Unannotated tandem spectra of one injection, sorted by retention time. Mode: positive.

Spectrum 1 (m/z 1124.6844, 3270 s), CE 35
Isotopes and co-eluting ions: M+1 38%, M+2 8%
│ m/z │ Abundance │
│ 994.618 │ 0.07 │
│ 995.682 │ 0.07 │
│ 1037.653 │ 0.02 │
│ 1038.693 │ 0.04 │
│ 1065.651 │ 0.88 │
│ 1066.590 │ 1.00 │
│ 1095.587 │ 0.03 │
│ 1096.704 │ 0.03 │
│ 1105.619 │ 0.21 │
│ 1106.609 │ 0.25 │

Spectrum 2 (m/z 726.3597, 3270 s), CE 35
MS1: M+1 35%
│ m/z │ Abundance │
│ 431.304 │ 0.07 │
│ 548.498 │ 0.09 │
│ 595.628 │ 0.21 │
│ 596.522 │ 1.00 │
│ 609.366 │ 0.42 │
│ 613.500 │ 0.49 │
│ 614.586 │ 0.12 │
│ 707.388 │ 0.76 │
│ 708.372 │ 1.00 │
│ 709.299 │ 0.11 │

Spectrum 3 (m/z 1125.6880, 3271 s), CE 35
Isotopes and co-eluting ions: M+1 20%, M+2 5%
│ m/z │ Abundance │
│ 995.627 │ 0.06 │
│ 996.614 │ 0.05 │
│ 1038.799 │ 0.03 │
│ 1039.660 │ 0.03 │
│ 1066.565 │ 1.00 │
│ 1067.615 │ 0.87 │
│ 1096.601 │ 0.04 │
│ 1097.689 │ 0.04 │
│ 1106.629 │ 0.23 │
│ 1107.613 │ 0.24 │

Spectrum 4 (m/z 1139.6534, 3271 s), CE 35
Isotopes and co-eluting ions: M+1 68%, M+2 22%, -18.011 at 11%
│ m/z │ Abundance │
│ 914.619 │ 0.02 │
│ 1010.633 │ 0.04 │
│ 1053.693 │ 0.03 │
│ 1081.529 │ 1.00 │
│ 1082.662 │ 0.02 │
│ 1111.472 │ 0.03 │
│ 1121.607 │ 0.39 │

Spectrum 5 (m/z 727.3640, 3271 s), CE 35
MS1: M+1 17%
│ m/z │ Abundance │
│ 223.201 │ 0.16 │
│ 453.912 │ 0.19 │
│ 460.451 │ 0.24 │
│ 483.737 │ 0.20 │
│ 485.305 │ 0.18 │
│ 597.444 │ 0.48 │
│ 612.335 │ 0.18 │
│ 614.437 │ 0.54 │
│ 681.611 │ 1.00 │
│ 708.588 │ 0.19 │

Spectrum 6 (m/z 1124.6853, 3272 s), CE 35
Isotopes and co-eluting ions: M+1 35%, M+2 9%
│ m/z │ Abundance │
│ 994.660 │ 0.05 │
│ 995.620 │ 0.06 │
│ 1037.603 │ 0.02 │
│ 1038.635 │ 0.04 │
│ 1065.614 │ 0.69 │
│ 1066.635 │ 1.00 │
│ 1095.616 │ 0.02 │
│ 1096.660 │ 0.04 │
│ 1105.616 │ 0.15 │
│ 1106.647 │ 0.23 │

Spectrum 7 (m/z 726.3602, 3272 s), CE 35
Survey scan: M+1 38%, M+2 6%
│ m/z │ Abundance │
│ 595.545 │ 0.07 │
│ 596.378 │ 1.00 │
│ 608.478 │ 0.16 │
│ 609.318 │ 0.42 │
│ 613.277 │ 0.36 │
│ 614.306 │ 0.14 │
│ 628.415 │ 0.08 │
│ 707.048 │ 0.09 │
│ 708.249 │ 0.92 │
│ 709.434 │ 0.08 │

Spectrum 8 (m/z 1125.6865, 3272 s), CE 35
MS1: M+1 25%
│ m/z │ Abundance │
│ 995.681 │ 0.05 │
│ 996.674 │ 0.05 │
│ 1039.705 │ 0.03 │
│ 1065.807 │ 0.06 │
│ 1066.642 │ 0.55 │
│ 1067.599 │ 1.00 │
│ 1096.623 │ 0.03 │
│ 1097.753 │ 0.04 │
│ 1106.636 │ 0.12 │
│ 1107.611 │ 0.27 │

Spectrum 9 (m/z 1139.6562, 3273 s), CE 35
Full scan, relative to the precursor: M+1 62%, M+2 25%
│ m/z │ Abundance │
│ 879.359 │ 0.01 │
│ 914.597 │ 0.02 │
│ 1010.551 │ 0.03 │
│ 1053.588 │ 0.02 │
│ 1081.553 │ 1.00 │
│ 1082.531 │ 0.02 │
│ 1111.552 │ 0.02 │
│ 1121.022 │ 0.03 │
│ 1121.625 │ 0.36 │
│ 1122.624 │ 0.01 │

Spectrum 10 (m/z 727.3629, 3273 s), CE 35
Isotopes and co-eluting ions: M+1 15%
│ m/z │ Abundance │
│ 425.305 │ 0.24 │
│ 456.217 │ 0.34 │
│ 473.328 │ 0.26 │
│ 503.056 │ 0.30 │
│ 524.228 │ 0.32 │
│ 597.023 │ 0.50 │
│ 610.389 │ 0.26 │
│ 656.051 │ 0.50 │
│ 681.654 │ 1.00 │
│ 709.142 │ 0.26 │

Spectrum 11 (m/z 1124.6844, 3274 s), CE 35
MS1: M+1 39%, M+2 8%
│ m/z │ Abundance │
│ 994.662 │ 0.06 │
│ 995.584 │ 0.08 │
│ 1037.628 │ 0.02 │
│ 1038.580 │ 0.04 │
│ 1065.612 │ 0.62 │
│ 1066.623 │ 1.00 │
│ 1095.579 │ 0.03 │
│ 1096.594 │ 0.04 │
│ 1105.599 │ 0.14 │
│ 1106.660 │ 0.27 │

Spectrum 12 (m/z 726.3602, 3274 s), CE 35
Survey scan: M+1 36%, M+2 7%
│ m/z │ Abundance │
│ 469.475 │ 0.11 │
│ 595.577 │ 0.17 │
│ 596.457 │ 0.78 │
│ 597.440 │ 0.19 │
│ 609.332 │ 0.39 │
│ 612.319 │ 0.08 │
│ 613.504 │ 0.16 │
│ 614.448 │ 0.21 │
│ 708.068 │ 1.00 │
│ 709.171 │ 0.19 │

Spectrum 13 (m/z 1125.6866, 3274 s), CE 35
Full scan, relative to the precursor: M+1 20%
│ m/z │ Abundance │
│ 864.493 │ 0.02 │
│ 995.725 │ 0.06 │
│ 996.695 │ 0.07 │
│ 1039.646 │ 0.03 │
│ 1066.040 │ 0.15 │
│ 1066.819 │ 0.81 │
│ 1067.682 │ 1.00 │
│ 1097.796 │ 0.05 │
│ 1106.653 │ 0.15 │
│ 1107.654 │ 0.31 │

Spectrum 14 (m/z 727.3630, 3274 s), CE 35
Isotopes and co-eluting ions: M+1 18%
│ m/z │ Abundance │
│ 515.362 │ 0.54 │
│ 587.516 │ 0.34 │
│ 613.675 │ 0.35 │
│ 615.517 │ 0.37 │
│ 666.556 │ 0.35 │
│ 681.649 │ 1.00 │
│ 699.184 │ 0.43 │
│ 708.744 │ 0.45 │
│ 709.388 │ 0.72 │
│ 710.780 │ 0.39 │

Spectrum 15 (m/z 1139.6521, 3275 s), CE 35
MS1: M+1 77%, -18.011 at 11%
│ m/z │ Abundance │
│ 914.586 │ 0.02 │
│ 1010.559 │ 0.04 │
│ 1053.618 │ 0.03 │
│ 1080.949 │ 0.09 │
│ 1081.594 │ 1.00 │
│ 1082.554 │ 0.02 │
│ 1111.547 │ 0.03 │
│ 1121.572 │ 0.42 │

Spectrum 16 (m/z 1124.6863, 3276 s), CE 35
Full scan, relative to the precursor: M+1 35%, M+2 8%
│ m/z │ Abundance │
│ 994.610 │ 0.04 │
│ 995.587 │ 0.07 │
│ 1037.658 │ 0.02 │
│ 1038.584 │ 0.04 │
│ 1065.635 │ 0.52 │
│ 1066.615 │ 1.00 │
│ 1067.592 │ 0.02 │
│ 1096.729 │ 0.04 │
│ 1105.633 │ 0.13 │
│ 1106.634 │ 0.25 │

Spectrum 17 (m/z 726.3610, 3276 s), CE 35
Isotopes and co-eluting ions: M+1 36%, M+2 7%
│ m/z │ Abundance │
│ 352.149 │ 0.14 │
│ 418.347 │ 0.31 │
│ 567.409 │ 0.17 │
│ 596.455 │ 1.00 │
│ 601.397 │ 0.14 │
│ 609.319 │ 0.46 │
│ 613.325 │ 0.64 │
│ 614.368 │ 0.26 │
│ 707.711 │ 0.95 │
│ 708.475 │ 0.23 │

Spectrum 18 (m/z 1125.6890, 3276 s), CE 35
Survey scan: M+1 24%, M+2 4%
│ m/z │ Abundance │
│ 995.637 │ 0.07 │
│ 996.578 │ 0.05 │
│ 1038.726 │ 0.03 │
│ 1039.746 │ 0.03 │
│ 1066.603 │ 1.00 │
│ 1067.656 │ 0.76 │
│ 1096.658 │ 0.03 │
│ 1097.692 │ 0.03 │
│ 1106.644 │ 0.23 │
│ 1107.662 │ 0.21 │

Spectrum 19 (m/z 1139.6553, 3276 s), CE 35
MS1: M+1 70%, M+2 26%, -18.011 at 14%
│ m/z │ Abundance │
│ 914.589 │ 0.01 │
│ 1010.566 │ 0.04 │
│ 1053.719 │ 0.03 │
│ 1081.545 │ 1.00 │
│ 1082.589 │ 0.02 │
│ 1111.614 │ 0.03 │
│ 1120.932 │ 0.03 │
│ 1121.630 │ 0.35 │

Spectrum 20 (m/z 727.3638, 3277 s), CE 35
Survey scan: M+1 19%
│ m/z │ Abundance │
│ 353.432 │ 0.25 │
│ 367.312 │ 0.27 │
│ 475.198 │ 0.28 │
│ 515.556 │ 0.29 │
│ 535.124 │ 0.31 │
│ 597.479 │ 0.96 │
│ 612.499 │ 0.33 │
│ 681.676 │ 1.00 │
│ 709.288 │ 0.71 │
│ 710.674 │ 0.32 │

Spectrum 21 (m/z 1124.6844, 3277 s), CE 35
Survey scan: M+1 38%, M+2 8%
│ m/z │ Abundance │
│ 864.589 │ 0.02 │
│ 994.470 │ 0.03 │
│ 995.573 │ 0.07 │
│ 1038.747 │ 0.03 │
│ 1062.531 │ 0.02 │
│ 1065.647 │ 0.53 │
│ 1066.627 │ 1.00 │
│ 1096.690 │ 0.04 │
│ 1105.809 │ 0.16 │
│ 1106.696 │ 0.22 │

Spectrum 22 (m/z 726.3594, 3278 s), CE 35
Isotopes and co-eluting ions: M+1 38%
│ m/z │ Abundance │
│ 431.086 │ 0.05 │
│ 561.556 │ 0.10 │
│ 596.351 │ 1.00 │
│ 597.192 │ 0.17 │
│ 608.595 │ 0.20 │
│ 609.267 │ 0.34 │
│ 613.426 │ 0.46 │
│ 614.693 │ 0.07 │
│ 707.906 │ 0.49 │
│ 708.709 │ 0.51 │

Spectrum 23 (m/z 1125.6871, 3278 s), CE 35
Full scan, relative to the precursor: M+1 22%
│ m/z │ Abundance │
│ 995.608 │ 0.05 │
│ 996.603 │ 0.06 │
│ 1039.668 │ 0.03 │
│ 1065.912 │ 0.08 │
│ 1066.660 │ 0.56 │
│ 1067.612 │ 1.00 │
│ 1096.598 │ 0.03 │
│ 1097.614 │ 0.04 │
│ 1106.555 │ 0.15 │
│ 1107.589 │ 0.27 │

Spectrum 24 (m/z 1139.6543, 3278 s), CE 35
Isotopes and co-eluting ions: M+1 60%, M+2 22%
│ m/z │ Abundance │
│ 879.500 │ 0.01 │
│ 914.484 │ 0.01 │
│ 1010.054 │ 0.01 │
│ 1010.709 │ 0.04 │
│ 1053.621 │ 0.03 │
│ 1081.547 │ 1.00 │
│ 1082.693 │ 0.02 │
│ 1111.633 │ 0.04 │
│ 1121.536 │ 0.39 │

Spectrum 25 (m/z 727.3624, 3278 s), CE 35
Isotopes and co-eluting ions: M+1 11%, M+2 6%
│ m/z │ Abundance │
│ 457.392 │ 0.45 │
│ 463.033 │ 0.43 │
│ 597.378 │ 0.79 │
│ 622.577 │ 0.35 │
│ 629.442 │ 0.34 │
│ 640.538 │ 1.00 │
│ 658.610 │ 0.65 │
│ 681.649 │ 0.50 │
│ 691.481 │ 0.35 │
│ 708.939 │ 0.83 │

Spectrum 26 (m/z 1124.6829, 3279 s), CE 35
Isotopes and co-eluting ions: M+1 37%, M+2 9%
│ m/z │ Abundance │
│ 864.580 │ 0.03 │
│ 994.532 │ 0.05 │
│ 995.694 │ 0.07 │
│ 1038.663 │ 0.04 │
│ 1065.658 │ 0.66 │
│ 1066.634 │ 1.00 │
│ 1095.606 │ 0.03 │
│ 1096.722 │ 0.04 │
│ 1105.663 │ 0.15 │
│ 1106.627 │ 0.25 │

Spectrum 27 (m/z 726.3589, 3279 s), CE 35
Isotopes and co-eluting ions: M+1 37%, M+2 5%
│ m/z │ Abundance │
│ 317.212 │ 0.26 │
│ 469.362 │ 0.15 │
│ 596.398 │ 0.40 │
│ 597.656 │ 0.17 │
│ 609.219 │ 0.36 │
│ 612.207 │ 0.36 │
│ 613.358 │ 1.00 │
│ 639.356 │ 0.21 │
│ 707.678 │ 0.53 │
│ 708.420 │ 0.22 │

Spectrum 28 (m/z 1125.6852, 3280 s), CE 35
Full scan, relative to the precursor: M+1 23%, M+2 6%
│ m/z │ Abundance │
│ 995.600 │ 0.06 │
│ 996.636 │ 0.08 │
│ 1038.573 │ 0.03 │
│ 1039.621 │ 0.04 │
│ 1066.069 │ 0.18 │
│ 1066.814 │ 1.00 │
│ 1067.666 │ 1.00 │
│ 1097.665 │ 0.05 │
│ 1106.628 │ 0.18 │
│ 1107.652 │ 0.31 │

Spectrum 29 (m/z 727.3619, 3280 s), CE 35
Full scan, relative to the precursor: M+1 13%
│ m/z │ Abundance │
│ 284.143 │ 0.31 │
│ 373.279 │ 0.20 │
│ 455.156 │ 0.17 │
│ 597.386 │ 0.27 │
│ 610.461 │ 0.24 │
│ 614.615 │ 0.69 │
│ 637.100 │ 0.17 │
│ 658.450 │ 0.24 │
│ 681.589 │ 1.00 │
│ 708.451 │ 0.64 │

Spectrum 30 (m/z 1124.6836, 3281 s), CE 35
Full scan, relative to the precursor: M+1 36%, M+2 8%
│ m/z │ Abundance │
│ 994.595 │ 0.06 │
│ 995.573 │ 0.08 │
│ 1038.580 │ 0.04 │
│ 1065.641 │ 0.70 │
│ 1066.605 │ 1.00 │
│ 1067.680 │ 0.02 │
│ 1095.614 │ 0.02 │
│ 1096.598 │ 0.03 │
│ 1105.640 │ 0.17 │
│ 1106.645 │ 0.24 │

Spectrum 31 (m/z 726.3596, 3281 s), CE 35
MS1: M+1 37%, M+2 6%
│ m/z │ Abundance │
│ 447.263 │ 0.49 │
│ 470.426 │ 0.37 │
│ 484.030 │ 0.26 │
│ 596.464 │ 1.00 │
│ 609.285 │ 0.42 │
│ 613.619 │ 0.54 │
│ 695.248 │ 0.31 │
│ 707.239 │ 0.58 │
│ 708.161 │ 0.27 │
│ 709.154 │ 0.25 │

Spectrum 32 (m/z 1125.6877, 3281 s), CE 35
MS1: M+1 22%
│ m/z │ Abundance │
│ 995.878 │ 0.04 │
│ 996.694 │ 0.06 │
│ 1039.616 │ 0.03 │
│ 1063.771 │ 0.02 │
│ 1066.615 │ 0.57 │
│ 1067.608 │ 1.00 │
│ 1068.481 │ 0.03 │
│ 1097.622 │ 0.03 │
│ 1106.698 │ 0.13 │
│ 1107.689 │ 0.26 │

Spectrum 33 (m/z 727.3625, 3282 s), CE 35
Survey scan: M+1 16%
│ m/z │ Abundance │
│ 475.346 │ 0.29 │
│ 488.900 │ 0.23 │
│ 597.511 │ 0.72 │
│ 614.653 │ 1.00 │
│ 615.557 │ 0.24 │
│ 656.175 │ 0.24 │
│ 671.394 │ 0.35 │
│ 681.453 │ 0.36 │
│ 708.629 │ 0.46 │
│ 709.463 │ 0.27 │

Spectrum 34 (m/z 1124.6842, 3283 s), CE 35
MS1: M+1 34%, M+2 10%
│ m/z │ Abundance │
│ 994.551 │ 0.08 │
│ 995.690 │ 0.06 │
│ 1037.719 │ 0.03 │
│ 1038.582 │ 0.03 │
│ 1065.633 │ 0.94 │
│ 1066.605 │ 1.00 │
│ 1095.781 │ 0.03 │
│ 1096.577 │ 0.04 │
│ 1105.640 │ 0.24 │
│ 1106.602 │ 0.27 │

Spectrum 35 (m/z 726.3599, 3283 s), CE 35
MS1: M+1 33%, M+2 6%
│ m/z │ Abundance │
│ 485.367 │ 0.22 │
│ 560.221 │ 0.17 │
│ 585.445 │ 0.15 │
│ 596.642 │ 0.36 │
│ 609.342 │ 0.26 │
│ 613.516 │ 1.00 │
│ 614.514 │ 0.25 │
│ 681.454 │ 0.32 │
│ 707.445 │ 0.57 │
│ 708.294 │ 0.14 │

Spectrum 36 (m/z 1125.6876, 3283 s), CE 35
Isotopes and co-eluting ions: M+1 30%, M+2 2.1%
│ m/z │ Abundance │
│ 995.621 │ 0.07 │
│ 996.644 │ 0.04 │
│ 1038.644 │ 0.03 │
│ 1039.682 │ 0.03 │
│ 1066.565 │ 1.00 │
│ 1067.594 │ 0.65 │
│ 1096.622 │ 0.03 │
│ 1097.746 │ 0.02 │
│ 1106.622 │ 0.23 │
│ 1107.643 │ 0.17 │

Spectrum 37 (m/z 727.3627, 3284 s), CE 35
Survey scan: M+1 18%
│ m/z │ Abundance │
│ 329.095 │ 0.29 │
│ 485.545 │ 0.30 │
│ 561.481 │ 0.44 │
│ 610.436 │ 0.43 │
│ 614.784 │ 0.45 │
│ 615.512 │ 0.27 │
│ 629.547 │ 0.29 │
│ 653.107 │ 0.43 │
│ 681.451 │ 0.65 │
│ 709.252 │ 1.00 │

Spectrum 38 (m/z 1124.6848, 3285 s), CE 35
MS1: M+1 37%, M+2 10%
│ m/z │ Abundance │
│ 863.513 │ 0.02 │
│ 994.615 │ 0.05 │
│ 995.693 │ 0.07 │
│ 1037.627 │ 0.02 │
│ 1038.647 │ 0.05 │
│ 1065.686 │ 0.67 │
│ 1066.651 │ 1.00 │
│ 1096.665 │ 0.04 │
│ 1105.668 │ 0.14 │
│ 1106.652 │ 0.26 │

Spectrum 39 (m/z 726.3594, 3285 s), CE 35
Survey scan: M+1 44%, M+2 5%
│ m/z │ Abundance │
│ 327.232 │ 0.26 │
│ 351.322 │ 0.19 │
│ 395.479 │ 0.20 │
│ 608.389 │ 0.31 │
│ 613.433 │ 1.00 │
│ 614.578 │ 0.70 │
│ 625.944 │ 0.27 │
│ 647.379 │ 0.23 │
│ 707.394 │ 0.25 │
│ 708.551 │ 0.23 │

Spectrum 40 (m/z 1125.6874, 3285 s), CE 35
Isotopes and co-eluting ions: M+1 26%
│ m/z │ Abundance │
│ 995.607 │ 0.06 │
│ 996.708 │ 0.05 │
│ 1038.764 │ 0.03 │
│ 1039.644 │ 0.02 │
│ 1066.616 │ 1.00 │
│ 1067.617 │ 0.70 │
│ 1096.588 │ 0.03 │
│ 1097.695 │ 0.03 │
│ 1106.629 │ 0.22 │
│ 1107.643 │ 0.19 │

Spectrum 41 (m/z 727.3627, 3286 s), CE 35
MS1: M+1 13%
│ m/z │ Abundance │
│ 359.266 │ 0.25 │
│ 369.156 │ 0.24 │
│ 514.525 │ 0.18 │
│ 593.541 │ 0.18 │
│ 597.420 │ 0.50 │
│ 612.325 │ 0.19 │
│ 614.293 │ 0.18 │
│ 615.515 │ 0.28 │
│ 681.496 │ 1.00 │
│ 709.240 │ 0.30 │

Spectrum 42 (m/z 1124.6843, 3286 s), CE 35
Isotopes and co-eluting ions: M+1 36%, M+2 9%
│ m/z │ Abundance │
│ 994.606 │ 0.04 │
│ 995.668 │ 0.08 │
│ 1037.657 │ 0.02 │
│ 1038.651 │ 0.05 │
│ 1065.668 │ 0.56 │
│ 1066.632 │ 1.00 │
│ 1095.619 │ 0.02 │
│ 1096.727 │ 0.04 │
│ 1105.665 │ 0.13 │
│ 1106.629 │ 0.24 │

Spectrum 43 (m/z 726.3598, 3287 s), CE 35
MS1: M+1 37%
│ m/z │ Abundance │
│ 371.318 │ 0.23 │
│ 545.187 │ 0.10 │
│ 595.177 │ 0.12 │
│ 596.504 │ 1.00 │
│ 597.576 │ 0.28 │
│ 609.289 │ 0.49 │
│ 613.326 │ 0.65 │
│ 689.509 │ 0.15 │
│ 707.647 │ 0.46 │
│ 708.417 │ 0.56 │

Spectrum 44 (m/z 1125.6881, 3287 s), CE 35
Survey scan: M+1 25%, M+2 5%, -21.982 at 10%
│ m/z │ Abundance │
│ 995.687 │ 0.07 │
│ 996.613 │ 0.05 │
│ 1038.871 │ 0.03 │
│ 1039.724 │ 0.02 │
│ 1066.618 │ 1.00 │
│ 1067.641 │ 0.69 │
│ 1096.685 │ 0.04 │
│ 1097.698 │ 0.03 │
│ 1106.687 │ 0.23 │
│ 1107.656 │ 0.20 │

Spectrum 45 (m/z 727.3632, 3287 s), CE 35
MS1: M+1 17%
│ m/z │ Abundance │
│ 435.943 │ 0.27 │
│ 516.415 │ 0.21 │
│ 577.506 │ 0.16 │
│ 597.835 │ 0.20 │
│ 614.715 │ 0.76 │
│ 615.568 │ 0.19 │
│ 632.740 │ 0.42 │
│ 681.827 │ 1.00 │
│ 695.275 │ 0.25 │
│ 708.910 │ 0.82 │

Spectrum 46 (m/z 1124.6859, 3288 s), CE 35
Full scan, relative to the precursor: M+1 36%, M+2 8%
│ m/z │ Abundance │
│ 863.588 │ 0.02 │
│ 994.628 │ 0.05 │
│ 995.708 │ 0.08 │
│ 1038.623 │ 0.04 │
│ 1065.652 │ 0.59 │
│ 1066.594 │ 1.00 │
│ 1095.554 │ 0.02 │
│ 1096.589 │ 0.04 │
│ 1105.662 │ 0.13 │
│ 1106.601 │ 0.24 │

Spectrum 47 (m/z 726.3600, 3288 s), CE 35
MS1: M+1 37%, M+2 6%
│ m/z │ Abundance │
│ 486.325 │ 0.18 │
│ 495.450 │ 0.18 │
│ 596.410 │ 0.94 │
│ 609.520 │ 0.23 │
│ 613.307 │ 0.87 │
│ 614.342 │ 0.22 │
│ 637.599 │ 0.16 │
│ 680.394 │ 0.23 │
│ 708.132 │ 1.00 │
│ 709.023 │ 0.19 │

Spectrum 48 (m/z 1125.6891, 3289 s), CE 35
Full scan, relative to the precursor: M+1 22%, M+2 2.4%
│ m/z │ Abundance │
│ 865.581 │ 0.03 │
│ 995.535 │ 0.05 │
│ 996.580 │ 0.09 │
│ 1039.695 │ 0.04 │
│ 1066.013 │ 0.11 │
│ 1066.828 │ 0.69 │
│ 1067.677 │ 1.00 │
│ 1097.795 │ 0.05 │
│ 1106.599 │ 0.13 │
│ 1107.666 │ 0.30 │

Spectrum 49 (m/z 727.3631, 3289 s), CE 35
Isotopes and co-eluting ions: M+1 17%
│ m/z │ Abundance │
│ 435.099 │ 0.18 │
│ 546.357 │ 0.26 │
│ 597.665 │ 0.46 │
│ 614.464 │ 0.24 │
│ 615.397 │ 0.27 │
│ 628.435 │ 0.23 │
│ 681.515 │ 1.00 │
│ 682.628 │ 0.19 │
│ 700.192 │ 0.47 │
│ 709.150 │ 0.53 │

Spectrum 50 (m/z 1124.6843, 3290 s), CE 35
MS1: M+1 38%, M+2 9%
│ m/z │ Abundance │
│ 899.631 │ 0.03 │
│ 994.665 │ 0.04 │
│ 995.607 │ 0.06 │
│ 1038.696 │ 0.04 │
│ 1065.730 │ 0.41 │
│ 1066.651 │ 1.00 │
│ 1067.571 │ 0.02 │
│ 1096.732 │ 0.04 │
│ 1105.782 │ 0.09 │
│ 1106.654 │ 0.27 │

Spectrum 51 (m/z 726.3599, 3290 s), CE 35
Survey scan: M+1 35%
│ m/z │ Abundance │
│ 484.425 │ 0.09 │
│ 506.263 │ 0.09 │
│ 596.508 │ 1.00 │
│ 597.521 │ 0.15 │
│ 609.262 │ 0.37 │
│ 612.814 │ 0.16 │
│ 613.553 │ 0.28 │
│ 697.539 │ 0.12 │
│ 707.673 │ 0.86 │
│ 708.340 │ 0.45 │

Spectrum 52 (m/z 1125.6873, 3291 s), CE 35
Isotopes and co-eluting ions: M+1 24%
│ m/z │ Abundance │
│ 995.664 │ 0.05 │
│ 996.630 │ 0.05 │
│ 1038.930 │ 0.03 │
│ 1039.711 │ 0.03 │
│ 1066.651 │ 0.68 │
│ 1067.634 │ 1.00 │
│ 1096.731 │ 0.02 │
│ 1097.731 │ 0.04 │
│ 1106.641 │ 0.14 │
│ 1107.643 │ 0.26 │

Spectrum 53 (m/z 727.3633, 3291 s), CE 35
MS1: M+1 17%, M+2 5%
│ m/z │ Abundance │
│ 279.225 │ 0.29 │
│ 515.169 │ 0.26 │
│ 542.928 │ 0.27 │
│ 596.375 │ 0.20 │
│ 597.536 │ 0.39 │
│ 610.479 │ 0.26 │
│ 614.289 │ 0.39 │
│ 681.559 │ 1.00 │
│ 708.713 │ 0.51 │
│ 709.444 │ 0.38 │

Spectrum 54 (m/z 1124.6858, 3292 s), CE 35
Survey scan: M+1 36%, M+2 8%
│ m/z │ Abundance │
│ 864.504 │ 0.02 │
│ 899.473 │ 0.02 │
│ 994.563 │ 0.04 │
│ 995.541 │ 0.08 │
│ 1038.626 │ 0.04 │
│ 1065.642 │ 0.57 │
│ 1066.626 │ 1.00 │
│ 1096.696 │ 0.03 │
│ 1105.636 │ 0.13 │
│ 1106.707 │ 0.25 │

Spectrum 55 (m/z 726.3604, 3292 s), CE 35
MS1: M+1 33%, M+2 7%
│ m/z │ Abundance │
│ 540.050 │ 0.21 │
│ 596.424 │ 1.00 │
│ 597.511 │ 0.16 │
│ 609.273 │ 0.50 │
│ 610.435 │ 0.12 │
│ 613.470 │ 0.26 │
│ 614.322 │ 0.10 │
│ 641.457 │ 0.08 │
│ 707.582 │ 0.19 │
│ 708.183 │ 0.81 │

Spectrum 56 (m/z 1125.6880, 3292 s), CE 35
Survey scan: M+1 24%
│ m/z │ Abundance │
│ 995.612 │ 0.04 │
│ 996.625 │ 0.06 │
│ 1038.553 │ 0.02 │
│ 1039.597 │ 0.04 │
│ 1065.873 │ 0.05 │
│ 1066.738 │ 0.53 │
│ 1067.631 │ 1.00 │
│ 1097.709 │ 0.04 │
│ 1106.563 │ 0.09 │
│ 1107.641 │ 0.30 │

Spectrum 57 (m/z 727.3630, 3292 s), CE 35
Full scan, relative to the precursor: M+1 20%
│ m/z │ Abundance │
│ 445.399 │ 0.32 │
│ 486.291 │ 0.35 │
│ 614.023 │ 0.33 │
│ 614.858 │ 0.51 │
│ 628.673 │ 0.33 │
│ 669.419 │ 0.26 │
│ 681.446 │ 1.00 │
│ 683.643 │ 0.31 │
│ 695.506 │ 0.48 │
│ 709.392 │ 0.66 │

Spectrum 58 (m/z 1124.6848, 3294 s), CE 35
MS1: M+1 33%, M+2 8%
│ m/z │ Abundance │
│ 864.395 │ 0.02 │
│ 994.577 │ 0.03 │
│ 995.584 │ 0.08 │
│ 1038.588 │ 0.03 │
│ 1065.655 │ 0.48 │
│ 1066.596 │ 1.00 │
│ 1095.740 │ 0.02 │
│ 1096.636 │ 0.04 │
│ 1105.819 │ 0.16 │
│ 1106.667 │ 0.25 │

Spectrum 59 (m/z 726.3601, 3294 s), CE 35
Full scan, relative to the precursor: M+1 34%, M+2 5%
│ m/z │ Abundance │
│ 367.686 │ 0.18 │
│ 495.113 │ 0.21 │
│ 595.881 │ 0.31 │
│ 596.568 │ 0.22 │
│ 612.803 │ 0.59 │
│ 613.633 │ 1.00 │
│ 627.340 │ 0.31 │
│ 707.507 │ 0.43 │
│ 708.529 │ 0.36 │
│ 723.316 │ 0.22 │

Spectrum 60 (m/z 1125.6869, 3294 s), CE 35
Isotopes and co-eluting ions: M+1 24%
│ m/z │ Abundance │
│ 995.629 │ 0.09 │
│ 996.570 │ 0.05 │
│ 1039.701 │ 0.04 │
│ 1066.049 │ 0.17 │
│ 1066.725 │ 0.85 │
│ 1067.639 │ 1.00 │
│ 1096.630 │ 0.03 │
│ 1097.666 │ 0.04 │
│ 1106.624 │ 0.24 │
│ 1107.682 │ 0.30 │

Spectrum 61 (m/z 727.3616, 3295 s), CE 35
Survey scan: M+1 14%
│ m/z │ Abundance │
│ 283.174 │ 0.20 │
│ 485.553 │ 0.17 │
│ 597.519 │ 0.44 │
│ 614.411 │ 0.51 │
│ 629.645 │ 0.30 │
│ 647.559 │ 0.18 │
│ 681.423 │ 1.00 │
│ 690.560 │ 0.18 │
│ 708.635 │ 0.31 │
│ 709.581 │ 0.41 │

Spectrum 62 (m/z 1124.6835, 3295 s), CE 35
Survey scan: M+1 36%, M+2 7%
│ m/z │ Abundance │
│ 863.591 │ 0.03 │
│ 994.564 │ 0.06 │
│ 995.647 │ 0.06 │
│ 1038.708 │ 0.04 │
│ 1065.644 │ 0.76 │
│ 1066.594 │ 1.00 │
│ 1095.594 │ 0.03 │
│ 1096.552 │ 0.04 │
│ 1105.578 │ 0.15 │
│ 1106.590 │ 0.26 │

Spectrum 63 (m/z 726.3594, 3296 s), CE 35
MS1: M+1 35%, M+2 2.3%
│ m/z │ Abundance │
│ 452.079 │ 0.08 │
│ 485.540 │ 0.07 │
│ 596.445 │ 1.00 │
│ 597.581 │ 0.09 │
│ 608.118 │ 0.09 │
│ 609.452 │ 0.27 │
│ 611.391 │ 0.07 │
│ 613.293 │ 0.39 │
│ 707.546 │ 0.43 │
│ 708.290 │ 0.51 │

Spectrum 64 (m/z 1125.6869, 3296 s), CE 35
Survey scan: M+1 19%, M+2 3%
│ m/z │ Abundance │
│ 864.655 │ 0.03 │
│ 995.570 │ 0.07 │
│ 996.670 │ 0.08 │
│ 1039.593 │ 0.04 │
│ 1065.587 │ 0.04 │
│ 1066.685 │ 0.72 │
│ 1067.650 │ 1.00 │
│ 1097.689 │ 0.04 │
│ 1106.634 │ 0.15 │
│ 1107.680 │ 0.30 │

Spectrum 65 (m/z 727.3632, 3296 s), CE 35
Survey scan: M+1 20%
│ m/z │ Abundance │
│ 597.381 │ 1.00 │
│ 610.388 │ 0.58 │
│ 615.343 │ 0.38 │
│ 629.279 │ 0.28 │
│ 636.486 │ 0.47 │
│ 641.498 │ 0.31 │
│ 681.668 │ 0.89 │
│ 682.495 │ 0.32 │
│ 708.862 │ 0.54 │
│ 709.541 │ 0.35 │

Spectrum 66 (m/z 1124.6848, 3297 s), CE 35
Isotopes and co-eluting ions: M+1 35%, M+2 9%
│ m/z │ Abundance │
│ 994.569 │ 0.07 │
│ 995.706 │ 0.07 │
│ 1037.774 │ 0.03 │
│ 1038.695 │ 0.03 │
│ 1065.690 │ 0.90 │
│ 1066.626 │ 1.00 │
│ 1095.598 │ 0.03 │
│ 1096.632 │ 0.04 │
│ 1105.646 │ 0.20 │
│ 1106.628 │ 0.26 │

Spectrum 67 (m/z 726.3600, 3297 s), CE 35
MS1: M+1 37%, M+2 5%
│ m/z │ Abundance │
│ 469.306 │ 0.06 │
│ 470.844 │ 0.04 │
│ 596.446 │ 1.00 │
│ 597.520 │ 0.08 │
│ 609.193 │ 0.25 │
│ 613.575 │ 0.20 │
│ 693.432 │ 0.04 │
│ 707.042 │ 0.10 │
│ 708.191 │ 0.50 │
│ 709.479 │ 0.07 │

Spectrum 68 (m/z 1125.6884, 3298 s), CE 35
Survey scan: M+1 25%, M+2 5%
│ m/z │ Abundance │
│ 995.611 │ 0.06 │
│ 996.668 │ 0.06 │
│ 1038.780 │ 0.03 │
│ 1039.701 │ 0.04 │
│ 1066.140 │ 0.18 │
│ 1066.911 │ 1.00 │
│ 1067.704 │ 0.81 │
│ 1096.675 │ 0.04 │
│ 1106.656 │ 0.19 │
│ 1107.684 │ 0.29 │

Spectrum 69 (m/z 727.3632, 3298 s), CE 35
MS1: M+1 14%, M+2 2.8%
│ m/z │ Abundance │
│ 347.399 │ 0.21 │
│ 471.419 │ 0.21 │
│ 538.470 │ 0.22 │
│ 597.639 │ 0.64 │
│ 615.015 │ 0.34 │
│ 637.470 │ 0.30 │
│ 681.674 │ 0.71 │
│ 695.452 │ 0.21 │
│ 709.505 │ 1.00 │
│ 712.346 │ 0.27 │

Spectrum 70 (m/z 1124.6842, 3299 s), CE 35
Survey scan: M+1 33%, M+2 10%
│ m/z │ Abundance │
│ 899.553 │ 0.02 │
│ 994.636 │ 0.04 │
│ 995.681 │ 0.07 │
│ 1038.669 │ 0.04 │
│ 1065.664 │ 0.50 │
│ 1066.606 │ 1.00 │
│ 1095.839 │ 0.02 │
│ 1096.719 │ 0.03 │
│ 1105.614 │ 0.10 │
│ 1106.651 │ 0.26 │

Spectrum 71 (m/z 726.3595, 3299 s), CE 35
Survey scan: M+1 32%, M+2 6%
│ m/z │ Abundance │
│ 484.482 │ 0.41 │
│ 597.813 │ 0.24 │
│ 609.305 │ 0.22 │
│ 612.903 │ 0.67 │
│ 613.560 │ 0.85 │
│ 614.561 │ 0.27 │
│ 627.246 │ 0.36 │
│ 707.557 │ 1.00 │
│ 708.643 │ 0.62 │
│ 709.920 │ 0.27 │

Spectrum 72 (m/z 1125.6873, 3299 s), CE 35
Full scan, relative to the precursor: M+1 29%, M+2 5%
│ m/z │ Abundance │
│ 995.652 │ 0.05 │
│ 996.566 │ 0.06 │
│ 1039.701 │ 0.03 │
│ 1066.143 │ 0.23 │
│ 1066.748 │ 0.81 │
│ 1067.629 │ 1.00 │
│ 1096.703 │ 0.03 │
│ 1097.653 │ 0.03 │
│ 1106.659 │ 0.21 │
│ 1107.702 │ 0.30 │

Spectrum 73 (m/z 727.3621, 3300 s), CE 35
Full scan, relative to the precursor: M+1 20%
│ m/z │ Abundance │
│ 485.340 │ 0.43 │
│ 543.331 │ 0.26 │
│ 597.867 │ 0.27 │
│ 614.802 │ 0.60 │
│ 615.528 │ 0.43 │
│ 632.903 │ 0.36 │
│ 681.402 │ 1.00 │
│ 682.002 │ 0.24 │
│ 708.540 │ 0.35 │
│ 709.527 │ 0.40 │

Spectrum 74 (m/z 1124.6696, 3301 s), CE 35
│ m/z │ Abundance │
│ 994.559 │ 0.05 │
│ 995.633 │ 0.08 │
│ 1037.686 │ 0.03 │
│ 1038.643 │ 0.03 │
│ 1065.620 │ 0.70 │
│ 1066.631 │ 1.00 │
│ 1095.671 │ 0.02 │
│ 1096.654 │ 0.04 │
│ 1105.688 │ 0.18 │
│ 1106.658 │ 0.25 │

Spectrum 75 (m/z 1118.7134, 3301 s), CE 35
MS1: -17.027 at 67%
│ m/z │ Abundance │
│ 1083.215 │ 1.00 │

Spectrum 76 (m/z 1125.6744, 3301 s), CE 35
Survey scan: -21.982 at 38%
│ m/z │ Abundance │
│ 995.542 │ 0.06 │
│ 996.576 │ 0.08 │
│ 1038.738 │ 0.02 │
│ 1039.727 │ 0.05 │
│ 1066.125 │ 0.16 │
│ 1066.856 │ 0.73 │
│ 1067.680 │ 1.00 │
│ 1097.605 │ 0.04 │
│ 1106.686 │ 0.16 │
│ 1107.673 │ 0.29 │

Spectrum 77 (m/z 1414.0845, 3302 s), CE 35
│ m/z │ Abundance │
│ 897.306 │ 1.00 │

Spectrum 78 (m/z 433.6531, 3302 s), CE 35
│ m/z │ Abundance │
│ 190.170 │ 0.13 │
│ 195.120 │ 0.16 │
│ 236.212 │ 0.04 │
│ 320.248 │ 0.08 │
│ 358.338 │ 0.05 │
│ 385.379 │ 0.15 │
│ 402.102 │ 1.00 │
│ 418.047 │ 0.17 │
│ 419.291 │ 0.10 │
│ 424.504 │ 0.07 │

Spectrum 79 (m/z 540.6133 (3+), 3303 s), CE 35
│ m/z │ Abundance │
│ 440.268 │ 0.14 │
│ 482.687 │ 0.10 │
│ 491.544 │ 0.24 │
│ 497.821 │ 0.08 │
│ 506.075 │ 0.14 │
│ 509.824 │ 0.10 │
│ 736.351 │ 1.00 │
│ 737.024 │ 0.85 │
│ 1065.227 │ 0.09 │
│ 1066.572 │ 0.08 │

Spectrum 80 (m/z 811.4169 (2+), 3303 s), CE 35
│ m/z │ Abundance │
│ 666.071 │ 0.11 │
│ 680.124 │ 0.47 │
│ 680.988 │ 0.09 │
│ 736.680 │ 1.00 │
│ 737.509 │ 0.15 │
│ 787.853 │ 0.10 │
│ 788.520 │ 0.14 │
│ 793.590 │ 0.08 │
│ 1164.587 │ 0.15 │
│ 1165.548 │ 0.10 │

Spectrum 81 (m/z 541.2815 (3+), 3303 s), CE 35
│ m/z │ Abundance │
│ 482.375 │ 0.02 │
│ 491.519 │ 0.15 │
│ 497.947 │ 0.03 │
│ 509.976 │ 0.09 │
│ 525.770 │ 0.06 │
│ 582.916 │ 0.02 │
│ 627.389 │ 0.01 │
│ 680.487 │ 0.05 │
│ 736.756 │ 1.00 │
│ 737.467 │ 0.20 │

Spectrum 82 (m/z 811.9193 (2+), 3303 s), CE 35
│ m/z │ Abundance │
│ 666.315 │ 0.13 │
│ 680.264 │ 0.54 │
│ 681.035 │ 0.29 │
│ 736.706 │ 1.00 │
│ 737.390 │ 0.63 │
│ 738.026 │ 0.15 │
│ 788.664 │ 0.31 │
│ 793.616 │ 0.11 │
│ 1165.530 │ 0.22 │
│ 1166.541 │ 0.12 │

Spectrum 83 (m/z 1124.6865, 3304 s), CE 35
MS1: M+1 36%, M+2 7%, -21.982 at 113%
│ m/z │ Abundance │
│ 994.581 │ 0.05 │
│ 995.707 │ 0.06 │
│ 1037.654 │ 0.03 │
│ 1038.652 │ 0.04 │
│ 1065.631 │ 0.70 │
│ 1066.635 │ 1.00 │
│ 1095.662 │ 0.02 │
│ 1096.731 │ 0.04 │
│ 1105.662 │ 0.16 │
│ 1106.627 │ 0.25 │

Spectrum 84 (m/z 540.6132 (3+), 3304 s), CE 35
│ m/z │ Abundance │
│ 489.288 │ 0.05 │
│ 497.110 │ 0.05 │
│ 497.816 │ 0.07 │
│ 509.543 │ 0.13 │
│ 511.487 │ 0.04 │
│ 525.805 │ 0.10 │
│ 527.575 │ 0.10 │
│ 672.847 │ 0.08 │
│ 680.332 │ 0.33 │
│ 736.714 │ 1.00 │

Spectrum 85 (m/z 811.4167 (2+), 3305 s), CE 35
│ m/z │ Abundance │
│ 666.284 │ 0.18 │
│ 680.149 │ 0.39 │
│ 681.001 │ 0.10 │
│ 722.749 │ 0.12 │
│ 736.680 │ 1.00 │
│ 737.577 │ 0.27 │
│ 788.248 │ 0.18 │
│ 793.695 │ 0.09 │
│ 1164.584 │ 0.13 │
│ 1165.553 │ 0.12 │

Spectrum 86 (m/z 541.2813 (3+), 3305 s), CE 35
│ m/z │ Abundance │
│ 404.749 │ 0.01 │
│ 482.258 │ 0.02 │
│ 491.609 │ 0.11 │
│ 498.312 │ 0.03 │
│ 509.906 │ 0.08 │
│ 525.874 │ 0.05 │
│ 626.473 │ 0.01 │
│ 680.387 │ 0.03 │
│ 681.016 │ 0.01 │
│ 736.881 │ 1.00 │

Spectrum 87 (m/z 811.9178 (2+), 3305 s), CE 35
│ m/z │ Abundance │
│ 666.685 │ 0.10 │
│ 680.240 │ 0.43 │
│ 681.033 │ 0.21 │
│ 722.867 │ 0.12 │
│ 736.562 │ 0.27 │
│ 737.192 │ 1.00 │
│ 788.382 │ 0.18 │
│ 789.063 │ 0.09 │
│ 1164.735 │ 0.09 │
│ 1165.626 │ 0.15 │

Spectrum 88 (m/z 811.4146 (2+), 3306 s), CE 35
│ m/z │ Abundance │
│ 666.187 │ 0.13 │
│ 679.795 │ 0.16 │
│ 680.469 │ 0.51 │
│ 722.939 │ 0.09 │
│ 736.720 │ 1.00 │
│ 737.526 │ 0.33 │
│ 788.523 │ 0.19 │
│ 794.095 │ 0.08 │
│ 1164.482 │ 0.11 │
│ 1165.549 │ 0.17 │

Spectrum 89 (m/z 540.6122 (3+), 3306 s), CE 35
│ m/z │ Abundance │
│ 457.853 │ 0.16 │
│ 471.876 │ 0.08 │
│ 482.951 │ 0.05 │
│ 496.881 │ 0.07 │
│ 497.907 │ 0.18 │
│ 522.455 │ 0.08 │
│ 626.324 │ 0.04 │
│ 736.366 │ 1.00 │
│ 737.198 │ 0.07 │
│ 995.061 │ 0.05 │

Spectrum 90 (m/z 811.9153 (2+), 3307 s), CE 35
│ m/z │ Abundance │
│ 666.416 │ 0.17 │
│ 680.253 │ 0.48 │
│ 681.023 │ 0.22 │
│ 722.805 │ 0.13 │
│ 736.781 │ 1.00 │
│ 737.530 │ 0.41 │
│ 788.556 │ 0.26 │
│ 802.194 │ 0.10 │
│ 1164.507 │ 0.10 │
│ 1165.526 │ 0.18 │

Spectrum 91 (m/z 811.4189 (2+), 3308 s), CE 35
│ m/z │ Abundance │
│ 666.559 │ 0.14 │
│ 679.926 │ 0.24 │
│ 680.584 │ 0.35 │
│ 722.985 │ 0.18 │
│ 736.764 │ 1.00 │
│ 737.642 │ 0.29 │
│ 788.502 │ 0.21 │
│ 793.695 │ 0.10 │
│ 1066.477 │ 0.09 │
│ 1165.506 │ 0.14 │

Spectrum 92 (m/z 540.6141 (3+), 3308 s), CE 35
│ m/z │ Abundance │
│ 458.205 │ 0.25 │
│ 474.430 │ 0.44 │
│ 475.475 │ 0.75 │
│ 489.901 │ 0.55 │
│ 498.000 │ 0.34 │
│ 513.759 │ 1.00 │
│ 625.438 │ 0.81 │
│ 736.266 │ 0.88 │
│ 801.094 │ 0.30 │
│ 1065.552 │ 0.32 │

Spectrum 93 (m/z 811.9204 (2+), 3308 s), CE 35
│ m/z │ Abundance │
│ 666.212 │ 0.12 │
│ 679.779 │ 0.10 │
│ 680.533 │ 0.56 │
│ 723.034 │ 0.16 │
│ 736.728 │ 1.00 │
│ 737.480 │ 0.58 │
│ 788.583 │ 0.25 │
│ 793.691 │ 0.11 │
│ 1164.510 │ 0.09 │
│ 1165.552 │ 0.21 │

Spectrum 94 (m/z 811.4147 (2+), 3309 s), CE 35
│ m/z │ Abundance │
│ 666.151 │ 0.13 │
│ 680.123 │ 0.53 │
│ 680.937 │ 0.10 │
│ 722.729 │ 0.14 │
│ 736.652 │ 1.00 │
│ 737.517 │ 0.38 │
│ 788.264 │ 0.18 │
│ 794.069 │ 0.09 │
│ 1164.531 │ 0.16 │
│ 1165.572 │ 0.13 │

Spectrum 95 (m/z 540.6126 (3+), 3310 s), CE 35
│ m/z │ Abundance │
│ 399.065 │ 0.23 │
│ 406.846 │ 0.65 │
│ 442.195 │ 0.37 │
│ 485.096 │ 0.40 │
│ 512.047 │ 0.29 │
│ 736.270 │ 0.77 │
│ 791.605 │ 0.40 │
│ 808.275 │ 0.19 │
│ 921.320 │ 1.00 │
│ 977.673 │ 0.64 │

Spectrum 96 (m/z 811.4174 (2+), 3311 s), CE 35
│ m/z │ Abundance │
│ 666.092 │ 0.12 │
│ 680.189 │ 0.50 │
│ 680.934 │ 0.13 │
│ 722.953 │ 0.11 │
│ 736.743 │ 1.00 │
│ 737.572 │ 0.22 │
│ 788.434 │ 0.18 │
│ 793.394 │ 0.07 │
│ 1164.589 │ 0.09 │
│ 1165.575 │ 0.17 │

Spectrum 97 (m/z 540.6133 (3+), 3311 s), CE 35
│ m/z │ Abundance │
│ 349.229 │ 0.40 │
│ 405.307 │ 0.42 │
│ 482.582 │ 0.21 │
│ 491.518 │ 0.74 │
│ 508.322 │ 0.17 │
│ 522.143 │ 0.22 │
│ 523.588 │ 0.19 │
│ 524.825 │ 0.29 │
│ 736.449 │ 1.00 │
│ 812.306 │ 0.19 │

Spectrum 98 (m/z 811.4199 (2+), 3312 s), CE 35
│ m/z │ Abundance │
│ 666.100 │ 0.13 │
│ 679.916 │ 0.27 │
│ 680.618 │ 0.32 │
│ 723.094 │ 0.11 │
│ 736.669 │ 1.00 │
│ 737.458 │ 0.25 │
│ 787.784 │ 0.07 │
│ 788.602 │ 0.13 │
│ 1164.509 │ 0.14 │
│ 1165.475 │ 0.13 │

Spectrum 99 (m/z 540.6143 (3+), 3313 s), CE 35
│ m/z │ Abundance │
│ 222.319 │ 0.16 │
│ 396.763 │ 0.82 │
│ 458.323 │ 0.38 │
│ 498.000 │ 0.23 │
│ 512.536 │ 0.18 │
│ 523.158 │ 0.18 │
│ 524.429 │ 0.20 │
│ 571.454 │ 0.18 │
│ 736.490 │ 1.00 │
│ 1221.860 │ 0.16 │

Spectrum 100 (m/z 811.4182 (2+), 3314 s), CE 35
│ m/z │ Abundance │
│ 666.390 │ 0.13 │
│ 679.920 │ 0.15 │
│ 680.538 │ 0.41 │
│ 723.061 │ 0.15 │
│ 736.754 │ 1.00 │
│ 737.577 │ 0.38 │
│ 788.273 │ 0.14 │
│ 1164.517 │ 0.11 │
│ 1165.520 │ 0.22 │
│ 1222.599 │ 0.09 │

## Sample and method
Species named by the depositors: Brassica oleracea var. capitata
Instrument: LTQ-FT (Thermo Fisher Scientific)
Run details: cultivar: Satsuki Jouou; tissue: leaf; organism: Brassica oleracea var. capitata
Title: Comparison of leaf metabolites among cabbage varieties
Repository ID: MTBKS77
